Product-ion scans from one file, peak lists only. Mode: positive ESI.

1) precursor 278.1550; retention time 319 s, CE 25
70.0656:100 112.0870:4 142.0972:4 169.1081:4 197.1029:5 214.1295:9

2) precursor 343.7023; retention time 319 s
278.1554:94 279.1584:29 284.1390:100 285.1422:18

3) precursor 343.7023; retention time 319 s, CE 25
70.0657:100 112.0869:3 142.0972:3 169.1082:4 197.1030:5 214.1294:10 229.1543:20

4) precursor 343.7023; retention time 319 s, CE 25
70.0657:100 71.0690:4 112.0870:3 197.1030:4 214.1293:7 229.1543:25

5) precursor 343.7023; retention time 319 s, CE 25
50.9171:4 70.0657:100 71.0689:3 214.1293:4 229.1542:45 230.1581:4 278.1548:5

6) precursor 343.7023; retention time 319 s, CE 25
70.0657:100 169.1079:4 197.1030:4 214.1295:6 229.1542:23

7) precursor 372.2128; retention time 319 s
343.7024:100 344.7050:9

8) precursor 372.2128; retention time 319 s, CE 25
70.0657:100 71.0689:3 86.0969:4 229.1541:4 278.1549:24 286.1765:3

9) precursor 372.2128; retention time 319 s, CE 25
70.0657:100 71.0690:3 86.0968:4 142.0972:4 214.1295:3 278.1548:31 286.1757:3

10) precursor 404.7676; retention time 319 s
343.7024:100 344.7050:9

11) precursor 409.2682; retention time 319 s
343.7024:100 344.7050:9

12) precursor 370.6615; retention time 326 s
211.1438:4 245.1281:58 246.1315:9 294.6783:3 340.7385:20 341.2401:8 343.7023:100 344.2036:40 344.7050:9 345.2213:7 345.7219:3 354.7412:12 355.2427:4

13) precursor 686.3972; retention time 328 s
686.3972:100

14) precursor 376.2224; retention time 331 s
120.0806:41 265.0967:100 266.1004:21

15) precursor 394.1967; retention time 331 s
394.1967:100

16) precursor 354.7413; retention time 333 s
354.7414:100

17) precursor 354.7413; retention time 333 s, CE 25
70.0657:100 86.0968:84 116.0704:3 175.1188:24 183.1490:46 184.1520:3 199.1799:3 211.1439:35 271.1757:4 288.2023:3 298.1994:81 298.7012:24 324.2268:3 354.7410:54

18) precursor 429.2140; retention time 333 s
245.1281:100 246.1315:14 267.1100:6

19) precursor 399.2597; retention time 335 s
399.2598:100

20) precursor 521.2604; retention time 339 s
294.6785:34 459.7574:14 460.7609:4 505.3015:100 506.3048:28 507.3076:5

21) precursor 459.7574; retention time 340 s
345.2206:100 346.2234:8

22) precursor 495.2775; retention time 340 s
345.2206:100 346.2234:8

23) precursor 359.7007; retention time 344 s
137.1072:7 211.1438:37 245.1281:60 246.1315:9 294.6783:11 301.6864:9 333.7307:17 343.7023:18 345.2203:100 345.7218:39 346.2231:8 354.1982:14 354.7411:8 359.7008:13

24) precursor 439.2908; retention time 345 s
439.2906:100

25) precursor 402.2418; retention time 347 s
333.7306:100

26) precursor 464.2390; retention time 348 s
333.7306:76 400.2448:13 402.2419:100 403.2441:9 419.7448:61 420.2465:35

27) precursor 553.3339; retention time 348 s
365.6826:76 464.2390:100 465.2418:14 510.3279:50 511.3304:12

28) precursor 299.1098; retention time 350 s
299.1097:100

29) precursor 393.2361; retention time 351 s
360.1907:100 361.1946:30

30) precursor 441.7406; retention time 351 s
360.1907:62 361.1946:19 391.2247:5 392.2296:5 393.2361:100 394.2413:11 396.2465:7
